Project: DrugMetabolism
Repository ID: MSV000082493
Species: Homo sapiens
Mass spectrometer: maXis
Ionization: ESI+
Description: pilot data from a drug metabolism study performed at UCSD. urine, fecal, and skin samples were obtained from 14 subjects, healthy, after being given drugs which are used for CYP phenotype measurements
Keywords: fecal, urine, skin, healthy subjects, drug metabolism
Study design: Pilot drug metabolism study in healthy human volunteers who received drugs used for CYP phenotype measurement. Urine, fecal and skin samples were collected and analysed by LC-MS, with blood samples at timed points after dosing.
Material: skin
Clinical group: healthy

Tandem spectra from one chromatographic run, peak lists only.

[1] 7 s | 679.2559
606.878:3 569.475:3 562.420:4 540.599:4 457.451:4 457.112:3 418.494:4 407.046:5 367.134:8 366.292:3 366.139:44 365.135:100 338.111:18 337.104:52 331.760:3 293.178:5 293.042:3 281.111:5 267.167:4

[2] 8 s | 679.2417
627.466:2 617.216:3 578.977:2 559.927:6 554.979:3 521.115:3 494.874:3 482.731:3 471.534:2 467.068:4 441.334:2 438.987:2 416.816:2 371.076:3 366.138:37 365.135:100 365.048:2 353.121:4 339.110:7 338.128:2 337.106:38 336.193:3 243.102:2

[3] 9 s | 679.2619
622.025:2 614.706:3 600.663:3 599.968:2 562.965:4 562.131:2 545.539:2 541.022:2 521.034:3 481.892:2 471.046:2 467.993:4 420.983:3 367.138:3 366.140:21 365.402:4 365.214:3 365.134:100 339.094:3 338.107:10 337.104:53 312.894:3 243.096:3 149.065:3 103.033:3

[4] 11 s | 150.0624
150.060:36 146.028:20 134.980:11 128.013:100 116.995:6 110.002:50 105.028:24

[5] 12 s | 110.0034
110.005:89 104.998:93 102.132:8 101.103:5 101.019:20 100.018:100 98.007:6 97.986:9 96.983:30 87.990:7 86.986:90 83.012:5 82.959:6 82.007:76 81.961:5 77.993:5

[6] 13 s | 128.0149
128.014:100 122.982:2 118.027:2 118.008:1 111.006:2 110.003:29 105.001:3 104.961:1 102.967:2 100.018:5 88.940:2 88.891:1 86.987:5 86.958:4 85.953:5 84.954:6 84.077:3 82.009:1

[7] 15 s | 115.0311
115.081:25 115.033:100 114.944:8 114.064:5

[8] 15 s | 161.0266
161.026:100 153.029:3 151.043:4 150.032:5 149.008:2 144.063:12 140.009:2 136.075:4 135.025:4 133.030:7 132.029:3 131.018:3 129.069:3 126.022:2 121.030:8 116.059:3 116.041:2 115.032:2 114.088:3 114.051:2 114.021:4 112.095:4 110.020:2 98.068:2 95.029:4 95.006:3 88.042:3 84.954:2

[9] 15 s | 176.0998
176.099:33 159.073:100 158.095:2 149.005:2 133.087:2 131.000:3 130.088:6 121.030:4 116.065:7 113.066:6 112.077:3 112.023:4 88.037:3

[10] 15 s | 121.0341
121.034:100 111.022:5 102.052:15 93.041:19

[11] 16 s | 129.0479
129.048:100 127.010:9 126.043:5 112.084:6 107.081:7 105.063:6 101.054:6 88.949:5 84.039:59 83.053:14

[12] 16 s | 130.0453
130.045:100 112.083:3 102.045:3 99.044:2 90.052:2 86.086:2 84.074:2 84.038:44
